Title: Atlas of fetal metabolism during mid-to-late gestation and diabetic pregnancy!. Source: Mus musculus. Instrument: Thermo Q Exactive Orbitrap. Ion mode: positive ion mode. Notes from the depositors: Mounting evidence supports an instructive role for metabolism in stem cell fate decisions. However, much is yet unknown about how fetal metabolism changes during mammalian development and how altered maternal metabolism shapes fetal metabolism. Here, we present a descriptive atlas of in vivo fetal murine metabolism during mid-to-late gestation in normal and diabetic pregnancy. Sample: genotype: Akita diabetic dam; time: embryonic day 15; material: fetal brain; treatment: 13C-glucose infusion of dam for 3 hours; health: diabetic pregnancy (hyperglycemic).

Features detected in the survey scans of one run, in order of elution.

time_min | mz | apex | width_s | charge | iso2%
6.69 | 240.116 | 3.8e4 | 16 | - | -
6.69 | 423.181 | 3.7e4 | 38 | - | -
6.69 | 309.116 | 3.6e4 | 16 | - | -
6.69 | 422.104 | 3.5e4 | 22 | - | -
6.69 | 326.093 | 3.5e4 | 16 | - | -
6.69 | 212.135 | 3.5e4 | 32 | - | -
6.69 | 209.081 | 3.4e4 | 16 | - | -
6.69 | 360.139 | 3.1e4 | 22 | - | -
6.69 | 209.068 | 2.9e4 | 22 | - | -
6.69 | 123.055 | 2.7e4 | 38 | - | -
6.69 | 309.041 | 2.6e4 | 13 | - | -
6.69 | 463.193 | 2.6e4 | 16 | - | -
6.69 | 286.105 | 2.6e4 | 13 | - | -
6.69 | 401.175 | 2.6e4 | 22 | - | -
6.69 | 266.029 | 2.3e4 | 16 | - | -
6.69 | 207.107 | 1.9e4 | 16 | - | -
6.69 | 124.097 | 1.7e4 | 22 | - | -
6.74 | 310.112 | 2.6e5 | 19 | 1 | -
6.74 | 406.130 | 2.2e5 | 22 | 1 | -
6.74 | 205.118 | 2.2e5 | 22 | - | -
6.74 | 212.105 | 1.8e5 | 38 | - | -
6.74 | 302.143 | 1.4e5 | 19 | - | -
6.74 | 176.128 | 1.4e5 | 22 | - | -
6.74 | 133.060 | 1.2e5 | 22 | - | -
6.74 | 503.206 | 1.2e5 | 16 | 1 | -
6.74 | 429.170 | 1.1e5 | 19 | - | -
6.74 | 314.083 | 9.3e4 | 19 | - | -
6.74 | 234.096 | 8.9e4 | 19 | - | -
6.74 | 292.102 | 8.5e4 | 19 | - | -
6.74 | 320.073 | 8.0e4 | 16 | - | -
6.74 | 307.109 | 7.9e4 | 19 | - | -
6.74 | 221.041 | 7.6e4 | 19 | - | -
6.74 | 212.108 | 7.1e4 | 22 | - | -
6.74 | 212.052 | 7.1e4 | 25 | - | -
6.74 | 213.084 | 7.0e4 | 13 | - | -
6.74 | 212.138 | 6.5e4 | 32 | - | -
6.74 | 411.159 | 5.3e4 | 16 | - | -
6.74 | 187.107 | 4.7e4 | 26 | - | -
6.74 | 308.163 | 4.6e4 | 13 | - | -
6.74 | 732.550 | 4.5e4 | 35 | - | -
6.74 | 280.262 | 4.4e4 | 38 | - | -
6.74 | 363.105 | 4.2e4 | 13 | - | -
6.74 | 237.106 | 4.2e4 | 22 | - | -
6.74 | 260.171 | 3.9e4 | 26 | - | -
6.74 | 212.078 | 3.5e4 | 25 | - | -
6.74 | 235.100 | 3.3e4 | 19 | - | -
6.74 | 313.122 | 3.2e4 | 19 | - | -
6.74 | 387.017 | 3.1e4 | 13 | - | -
6.74 | 345.167 | 3.1e4 | 13 | - | -
6.74 | 155.042 | 2.8e4 | 16 | - | -
6.74 | 230.026 | 2.7e4 | 22 | - | -
6.74 | 296.083 | 2.2e4 | 13 | - | -
6.74 | 89.108 | 2.2e4 | 26 | - | -
6.79 | 120.060 | 2.4e5 | 19 | - | -
6.79 | 212.062 | 2.1e5 | 38 | - | -
6.79 | 120.077 | 1.9e5 | 13 | - | -
6.79 | 120.071 | 1.9e5 | 19 | - | -
6.79 | 358.196 | 1.8e5 | 22 | 1 | -
6.79 | 212.086 | 1.7e5 | 29 | - | -
6.79 | 120.074 | 1.6e5 | 19 | - | -
6.79 | 332.094 | 1.6e5 | 16 | - | -
6.79 | 198.042 | 1.2e5 | 19 | - | -
6.79 | 120.058 | 1.1e5 | 22 | - | -
6.79 | 174.076 | 1.1e5 | 19 | - | -
6.79 | 239.123 | 9.0e4 | 16 | - | -
6.79 | 380.150 | 6.8e4 | 13 | - | -
6.79 | 346.123 | 5.7e4 | 19 | - | -
6.79 | 245.112 | 5.4e4 | 35 | - | -
6.79 | 176.091 | 4.3e4 | 35 | - | -
6.79 | 212.115 | 4.0e4 | 22 | - | -
6.79 | 234.066 | 3.5e4 | 13 | - | -
6.79 | 327.102 | 2.9e4 | 19 | - | -
6.79 | 196.063 | 2.9e4 | 13 | - | -
6.79 | 168.068 | 2.6e4 | 19 | - | -
6.79 | 487.277 | 2.4e4 | 13 | - | -
6.79 | 429.157 | 1.8e4 | 16 | - | -
6.85 | 189.086 | 1.9e5 | 26 | - | -
6.85 | 213.094 | 1.3e5 | 41 | - | -
6.85 | 233.062 | 1.2e5 | 16 | - | -
6.85 | 302.133 | 1.0e5 | 16 | - | -
6.85 | 279.046 | 9.8e4 | 13 | - | -
6.85 | 148.060 | 6.8e4 | 25 | - | -
6.85 | 102.066 | 6.5e4 | 19 | - | -
6.85 | 300.128 | 5.0e4 | 16 | - | -
6.85 | 102.082 | 5.0e4 | 16 | - | -
6.85 | 232.042 | 4.8e4 | 26 | - | -
6.85 | 502.143 | 4.7e4 | 13 | - | -
6.85 | 441.153 | 4.6e4 | 19 | - | -
6.85 | 502.274 | 4.4e4 | 16 | - | -
6.85 | 373.206 | 4.1e4 | 22 | - | -
6.85 | 219.026 | 4.0e4 | 29 | - | -
6.85 | 208.063 | 3.9e4 | 22 | - | -
6.85 | 311.107 | 3.8e4 | 32 | - | -
6.85 | 228.122 | 3.7e4 | 38 | - | -
6.85 | 102.043 | 2.7e4 | 16 | - | -
6.85 | 330.138 | 2.6e4 | 13 | - | -
6.85 | 432.234 | 2.5e4 | 26 | - | -
6.85 | 250.084 | 1.8e4 | 13 | - | -
6.85 | 131.106 | 1.7e4 | 32 | - | -
6.90 | 270.136 | 2.3e5 | 16 | - | -
6.90 | 120.047 | 2.2e5 | 10 | - | -
6.90 | 271.139 | 1.8e5 | 16 | - | -
6.90 | 294.117 | 1.5e5 | 13 | - | -
6.90 | 212.103 | 1.2e5 | 29 | - | -
6.90 | 186.106 | 9.8e4 | 32 | - | -
6.90 | 401.213 | 8.9e4 | 22 | - | -
6.90 | 181.089 | 7.6e4 | 32 | - | -
6.90 | 173.092 | 6.5e4 | 22 | - | -
6.90 | 308.090 | 5.3e4 | 47 | - | -
6.90 | 300.137 | 5.2e4 | 16 | - | -
6.90 | 182.093 | 4.7e4 | 29 | - | -
6.90 | 231.097 | 4.7e4 | 26 | - | -
6.90 | 183.096 | 4.5e4 | 35 | - | -
6.90 | 301.141 | 2.9e4 | 19 | - | -
6.90 | 304.149 | 1.9e4 | 13 | - | -
6.90 | 128.070 | 1.7e4 | 13 | - | -
6.96 | 219.133 | 1.8e5 | 16 | - | -
6.96 | 212.130 | 1.8e5 | 54 | 1 | -
6.96 | 383.085 | 1.5e5 | 22 | - | -
6.96 | 188.102 | 1.4e5 | 28 | - | -
6.96 | 198.097 | 1.2e5 | 44 | - | -
6.96 | 223.080 | 1.1e5 | 16 | - | -
6.96 | 284.079 | 1.1e5 | 13 | - | -
6.96 | 106.086 | 2.9e4 | 42 | - | -
7.01 | 174.087 | 2.3e5 | 19 | - | -
7.01 | 280.091 | 2.1e5 | 19 | - | -
7.01 | 620.122 | 2.1e5 | 13 | - | -
7.01 | 247.139 | 2.1e5 | 16 | - | -
7.01 | 745.136 | 1.8e5 | 13 | - | -
7.01 | 258.142 | 1.7e5 | 21 | - | -
7.01 | 311.134 | 1.5e5 | 16 | - | -
7.01 | 385.152 | 1.4e5 | 16 | - | -
7.01 | 310.131 | 1.4e5 | 28 | - | -
7.01 | 312.138 | 1.1e5 | 19 | - | -
7.01 | 314.145 | 1.0e5 | 16 | - | -
7.01 | 250.149 | 6.8e4 | 13 | - | -
7.06 | 283.109 | 2.2e5 | 18 | - | -
7.06 | 315.148 | 1.6e5 | 27 | - | -
7.06 | 469.196 | 1.4e5 | 15 | - | -
7.06 | 98.983 | 1.4e5 | 12 | - | -
7.06 | 110.007 | 1.0e5 | 18 | - | -
7.06 | 86.096 | 9.6e4 | 15 | - | -
7.06 | 114.055 | 5.6e4 | 15 | - | -
7.11 | 127.019 | 2.5e5 | 24 | - | -
7.11 | 126.041 | 2.4e5 | 24 | - | -
7.11 | 126.026 | 2.3e5 | 12 | - | -
7.11 | 261.604 | 2.0e5 | 12 | - | -
7.11 | 515.211 | 1.9e5 | 9 | - | -
7.11 | 446.157 | 1.8e5 | 15 | - | -
7.11 | 126.014 | 1.6e5 | 12 | - | -
7.11 | 643.104 | 1.5e5 | 12 | - | -
7.11 | 273.017 | 1.2e5 | 15 | - | -
7.11 | 71.073 | 1.0e5 | 15 | - | -
7.16 | 628.074 | 2.4e5 | 15 | - | -
7.16 | 520.086 | 2.3e5 | 9 | - | -
7.16 | 633.151 | 2.0e5 | 15 | - | -
7.16 | 508.137 | 1.7e5 | 18 | - | -
7.16 | 398.032 | 1.6e5 | 24 | - | -
7.16 | 258.136 | 1.5e5 | 21 | - | -
7.21 | 715.124 | 2.4e5 | 18 | - | -
7.21 | 593.121 | 1.7e5 | 11 | - | -
7.26 | 340.083 | 1.3e5 | 21 | - | -
7.26 | 115.050 | 1.1e5 | 24 | - | -
7.26 | 220.074 | 1.0e5 | 17 | - | -
7.30 | 522.118 | 2.4e5 | 18 | - | -
7.30 | 91.286 | 1.9e5 | 27 | - | -
7.30 | 90.046 | 1.5e5 | 24 | - | -
7.30 | 90.033 | 9.2e4 | 21 | - | -
7.35 | 258.075 | 2.0e5 | 18 | - | -
7.35 | 249.155 | 1.5e5 | 27 | - | -
7.40 | 361.164 | 2.6e5 | 21 | - | -
7.40 | 789.127 | 2.5e5 | 21 | 1 | -
7.40 | 235.041 | 2.5e5 | 18 | - | -
7.45 | 84.044 | 1.9e5 | 18 | - | -
7.45 | 280.151 | 1.4e5 | 15 | - | -
7.45 | 73.790 | 1.0e5 | 15 | - | -
7.51 | 101.071 | 1.7e5 | 30 | - | -
7.56 | 433.104 | 2.5e5 | 18 | - | -
7.56 | 129.066 | 2.2e5 | 27 | - | -
7.56 | 177.039 | 1.3e5 | 15 | - | -
7.56 | 230.139 | 7.2e4 | 233 | - | -
7.61 | 152.093 | 2.6e5 | 21 | - | -
7.61 | 440.162 | 7.7e4 | 12 | - | -
7.65 | 110.071 | 2.4e5 | 18 | - | -
7.65 | 160.108 | 2.4e5 | 18 | - | -
7.65 | 330.072 | 1.9e5 | 18 | - | -
7.65 | 615.172 | 1.7e5 | 12 | - | -
7.65 | 270.063 | 1.2e5 | 23 | - | -
7.65 | 349.116 | 9.6e4 | 64 | - | -
7.65 | 158.153 | 7.3e4 | 30 | - | -
7.70 | 266.122 | 2.5e5 | 18 | 1 | -
7.70 | 595.156 | 1.2e5 | 17 | - | -
7.70 | 330.140 | 6.8e4 | 15 | - | -
7.75 | 293.090 | 1.9e5 | 23 | - | -
7.75 | 105.067 | 1.4e5 | 12 | - | -
7.75 | 523.145 | 1.1e5 | 18 | - | -
7.75 | 124.087 | 1.1e5 | 196 | - | -
7.75 | 308.031 | 1.0e5 | 12 | - | -
7.75 | 305.100 | 9.0e4 | 12 | - | -
7.75 | 179.048 | 7.5e4 | 12 | - | -
7.75 | 436.130 | 7.5e4 | 18 | - | -
7.75 | 86.051 | 5.2e4 | 24 | - | -
7.80 | 148.040 | 1.9e5 | 18 | - | -
7.80 | 435.126 | 1.3e5 | 24 | - | -
7.80 | 437.133 | 9.1e4 | 18 | - | -
7.80 | 105.062 | 8.8e4 | 12 | - | -
7.80 | 150.047 | 8.3e4 | 12 | - | -
7.80 | 391.137 | 7.9e4 | 12 | - | -
7.80 | 149.044 | 7.8e4 | 12 | - | -
7.80 | 128.070 | 6.9e4 | 12 | - | -
7.80 | 474.149 | 6.6e4 | 12 | - | -
7.80 | 503.129 | 4.9e4 | 14 | - | -
7.85 | 287.136 | 2.1e5 | 21 | - | -
7.85 | 198.052 | 1.9e5 | 27 | - | -
7.85 | 477.159 | 1.7e5 | 18 | - | -
7.85 | 149.057 | 1.6e5 | 18 | - | -
7.85 | 361.181 | 1.3e5 | 21 | - | -
7.85 | 367.061 | 1.3e5 | 21 | - | -
7.85 | 148.055 | 1.3e5 | 15 | - | -
7.85 | 184.206 | 1.2e5 | 21 | - | -
7.85 | 80.973 | 1.1e5 | 27 | - | -
7.85 | 89.070 | 8.7e4 | 18 | - | -
7.85 | 71.073 | 6.7e4 | 12 | - | -
7.90 | 102.055 | 2.6e5 | 30 | - | -
7.90 | 367.114 | 2.4e5 | 18 | - | -
7.90 | 104.074 | 2.4e5 | 24 | - | -
7.90 | 104.061 | 1.7e5 | 18 | - | -
7.90 | 339.107 | 1.6e5 | 21 | - | -
7.90 | 86.096 | 1.6e5 | 15 | - | -
7.90 | 249.107 | 9.0e4 | 24 | - | -
7.90 | 104.062 | 8.9e4 | 24 | - | -
7.90 | 421.110 | 8.5e4 | 21 | - | -
7.90 | 106.106 | 8.3e4 | 18 | - | -
7.90 | 353.107 | 8.2e4 | 18 | - | -
7.90 | 105.103 | 7.2e4 | 18 | - | -
7.90 | 297.147 | 6.2e4 | 21 | - | -
7.95 | 148.012 | 1.7e5 | 24 | - | -
7.95 | 156.041 | 1.1e5 | 24 | - | -
7.95 | 149.015 | 8.8e4 | 21 | - | -
7.95 | 103.058 | 8.5e4 | 30 | - | -
7.95 | 318.167 | 8.4e4 | 33 | - | -
7.95 | 91.784 | 7.3e4 | 18 | - | -
7.95 | 104.106 | 6.6e4 | 15 | - | -
7.95 | 150.117 | 5.3e4 | 18 | - | -
8.00 | 339.141 | 2.6e5 | 24 | - | -
8.00 | 389.120 | 2.4e5 | 18 | - | -
8.00 | 367.158 | 2.1e5 | 27 | - | -
8.00 | 366.952 | 1.8e5 | 21 | - | -
8.00 | 367.319 | 9.5e4 | 15 | - | -
8.00 | 150.018 | 9.4e4 | 27 | - | -
8.00 | 119.090 | 8.0e4 | 420 | - | -
8.05 | 336.139 | 1.6e5 | 16 | - | -
8.05 | 164.091 | 9.3e4 | 18 | - | -
8.05 | 513.137 | 7.5e4 | 30 | - | -
8.05 | 384.113 | 6.8e4 | 15 | - | -
8.05 | 125.071 | 5.3e4 | 135 | - | -
8.10 | 428.178 | 1.6e5 | 18 | - | -
8.10 | 222.028 | 1.5e5 | 22 | - | -
8.10 | 582.209 | 1.4e5 | 12 | - | -
8.10 | 116.034 | 1.2e5 | 18 | - | -
8.10 | 359.120 | 1.0e5 | 12 | - | -
8.10 | 301.126 | 9.9e4 | 12 | - | -
8.10 | 175.993 | 8.9e4 | 21 | - | -
8.10 | 179.065 | 8.6e4 | 15 | - | -
8.10 | 351.108 | 6.7e4 | 12 | - | -
8.10 | 74.024 | 3.6e4 | 12 | - | -
8.15 | 144.065 | 1.4e5 | 24 | - | -
8.15 | 88.040 | 1.4e5 | 21 | - | -
8.15 | 279.118 | 1.4e5 | 18 | - | -
8.15 | 198.084 | 1.2e5 | 15 | - | -
8.15 | 246.079 | 1.1e5 | 37 | - | -
8.15 | 177.100 | 8.2e4 | 15 | - | -
8.15 | 238.092 | 7.8e4 | 18 | - | -
8.15 | 247.119 | 4.9e4 | 15 | - | -
8.15 | 485.127 | 3.5e4 | 12 | - | -
8.21 | 198.037 | 2.6e5 | 18 | - | -
8.21 | 378.068 | 1.6e5 | 15 | - | -
8.21 | 511.094 | 1.2e5 | 15 | - | -
8.21 | 264.047 | 8.7e4 | 46 | - | -
8.21 | 102.128 | 8.6e4 | 21 | - | -
8.21 | 113.071 | 7.0e4 | 18 | - | -
8.21 | 271.103 | 6.0e4 | 22 | - | -
8.21 | 298.096 | 5.9e4 | 15 | - | -
8.21 | 250.092 | 4.4e4 | 15 | - | -
8.21 | 156.128 | 4.2e4 | 22 | - | -
8.26 | 195.003 | 1.6e5 | 15 | - | -
8.26 | 302.062 | 1.0e5 | 18 | - | -
8.26 | 306.057 | 9.5e4 | 15 | - | -
8.26 | 275.051 | 8.7e4 | 22 | - | -
8.26 | 112.051 | 7.7e4 | 15 | - | -
8.26 | 270.099 | 5.5e4 | 22 | - | -
8.26 | 308.065 | 5.2e4 | 12 | - | -
8.26 | 264.054 | 4.5e4 | 28 | - | -
8.26 | 154.044 | 3.8e4 | 715 | - | -
8.26 | 309.067 | 3.4e4 | 15 | - | -
8.26 | 416.052 | 3.0e4 | 15 | - | -
8.26 | 284.052 | 2.4e4 | 12 | - | -
8.26 | 130.086 | 2.1e4 | 22 | - | -
8.26 | 129.066 | 1.7e4 | 47 | - | -
8.30 | 356.086 | 2.4e5 | 19 | 1 | 17
8.30 | 282.117 | 2.0e5 | 19 | 1 | -
8.30 | 149.083 | 1.8e5 | 25 | - | -
8.30 | 431.071 | 1.5e5 | 15 | - | -
8.30 | 310.112 | 1.3e5 | 22 | - | -
8.30 | 193.057 | 8.4e4 | 15 | - | -
8.30 | 359.095 | 7.6e4 | 19 | - | -
8.30 | 164.055 | 6.2e4 | 22 | - | -
8.30 | 134.081 | 5.8e4 | 25 | - | -
8.30 | 311.115 | 5.3e4 | 15 | - | -
8.30 | 158.081 | 4.2e4 | 34 | - | -
8.30 | 560.077 | 4.1e4 | 12 | - | -
8.30 | 316.132 | 3.3e4 | 12 | - | -
8.30 | 140.010 | 3.3e4 | 15 | - | -
8.30 | 207.097 | 3.1e4 | 15 | - | -
8.30 | 345.033 | 2.8e4 | 12 | - | -
8.30 | 249.063 | 2.7e4 | 12 | - | -
8.30 | 83.061 | 2.1e4 | 110 | - | -
8.30 | 178.035 | 1.9e4 | 19 | - | -
8.30 | 155.106 | 1.6e4 | 37 | - | -
8.30 | 132.092 | 1.6e4 | 31 | - | -
8.35 | 276.118 | 2.0e5 | 18 | 1 | -
8.35 | 384.055 | 1.3e5 | 15 | 1 | -
8.35 | 406.037 | 6.5e4 | 12 | - | -
8.35 | 519.177 | 6.2e4 | 47 | - | -
8.35 | 312.119 | 4.4e4 | 15 | - | -
8.35 | 442.184 | 4.1e4 | 16 | - | -
8.35 | 365.104 | 3.6e4 | 22 | - | -
8.35 | 476.162 | 3.4e4 | 18 | - | -
8.35 | 318.128 | 3.3e4 | 65 | - | -
8.35 | 322.036 | 2.7e4 | 16 | - | -
8.35 | 332.155 | 2.5e4 | 16 | - | -
8.35 | 248.169 | 2.3e4 | 175 | - | -
8.35 | 760.580 | 2.0e4 | 38 | - | -
8.41 | 325.042 | 2.6e5 | 16 | 1 | -
8.41 | 193.035 | 2.3e5 | 12 | - | -
8.41 | 205.081 | 1.0e5 | 22 | - | -
8.41 | 470.142 | 9.1e4 | 31 | 1 | -
8.41 | 360.149 | 8.4e4 | 55 | - | -
8.41 | 445.059 | 7.4e4 | 13 | - | -
8.41 | 340.027 | 7.2e4 | 28 | - | -
8.41 | 519.125 | 6.7e4 | 16 | - | -
8.41 | 216.014 | 6.0e4 | 16 | - | -
8.41 | 212.080 | 5.4e4 | 16 | - | -
8.41 | 212.122 | 3.9e4 | 25 | - | -
8.41 | 166.107 | 2.5e4 | 630 | - | -
8.41 | 173.080 | 2.4e4 | 154 | - | -
8.41 | 288.118 | 2.2e4 | 31 | - | -
8.41 | 290.268 | 2.0e4 | 35 | - | -
8.41 | 204.123 | 1.9e4 | 41 | - | -
8.41 | 343.122 | 1.7e4 | 13 | - | -
8.41 | 174.112 | 1.4e4 | 44 | - | -
8.41 | 307.946 | 1.2e4 | 25 | - | -
8.46 | 190.107 | 2.0e5 | 400 | 1 | -
8.46 | 234.024 | 1.7e5 | 16 | - | -
8.46 | 819.122 | 1.5e5 | 13 | - | -
8.46 | 611.097 | 1.5e5 | 16 | 1 | 42
8.46 | 290.019 | 1.1e5 | 16 | - | -
8.46 | 213.039 | 1.1e5 | 19 | - | -
8.46 | 172.071 | 9.3e4 | 22 | - | -
8.46 | 614.107 | 8.1e4 | 19 | - | -
8.46 | 144.982 | 8.0e4 | 389 | - | -
8.46 | 260.052 | 7.6e4 | 19 | - | -
8.46 | 255.063 | 7.2e4 | 19 | - | -
8.46 | 630.070 | 6.2e4 | 19 | - | -
8.46 | 342.068 | 5.9e4 | 19 | - | -
8.46 | 248.075 | 4.5e4 | 22 | - | -
8.46 | 195.016 | 3.5e4 | 16 | - | -
8.46 | 347.166 | 2.4e4 | 22 | - | -
8.46 | 168.065 | 2.1e4 | 25 | - | -
8.46 | 432.236 | 1.9e4 | 130 | - | -
8.51 | 639.070 | 1.8e5 | 16 | - | -
8.51 | 615.152 | 1.3e5 | 19 | 1 | -
8.51 | 180.086 | 1.1e5 | 22 | - | -
8.51 | 431.045 | 7.9e4 | 22 | - | -
8.51 | 450.017 | 6.1e4 | 19 | - | -
8.51 | 628.123 | 5.7e4 | 19 | 1 | 53
8.51 | 422.034 | 4.5e4 | 16 | - | -
8.51 | 146.980 | 4.0e4 | 229 | - | -
8.51 | 315.105 | 4.0e4 | 13 | - | -
8.51 | 631.133 | 3.7e4 | 13 | - | -
8.51 | 257.041 | 2.7e4 | 12 | - | -
8.51 | 618.162 | 2.6e4 | 16 | - | -
8.51 | 171.005 | 1.8e4 | 12 | - | -
8.51 | 192.002 | 1.7e4 | 12 | - | -
8.51 | 115.070 | 1.6e4 | 34 | - | -
8.57 | 146.027 | 1.7e5 | 25 | 1 | -
8.57 | 262.102 | 1.0e5 | 32 | - | -
8.57 | 491.031 | 8.4e4 | 22 | 1 | -
8.57 | 148.033 | 6.0e4 | 25 | - | -
8.57 | 348.069 | 5.7e4 | 56 | - | -
8.57 | 639.122 | 5.2e4 | 22 | - | -
8.57 | 432.049 | 4.4e4 | 19 | - | -
8.57 | 561.195 | 3.9e4 | 22 | - | -
8.57 | 433.052 | 3.8e4 | 19 | - | -
8.57 | 375.043 | 3.8e4 | 12 | - | -
8.57 | 214.014 | 3.0e4 | 53 | - | -
8.57 | 272.087 | 2.2e4 | 19 | - | -
8.62 | 494.079 | 1.5e5 | 15 | - | -
8.62 | 749.105 | 1.3e5 | 15 | 1 | -
8.62 | 635.098 | 7.1e4 | 12 | - | -
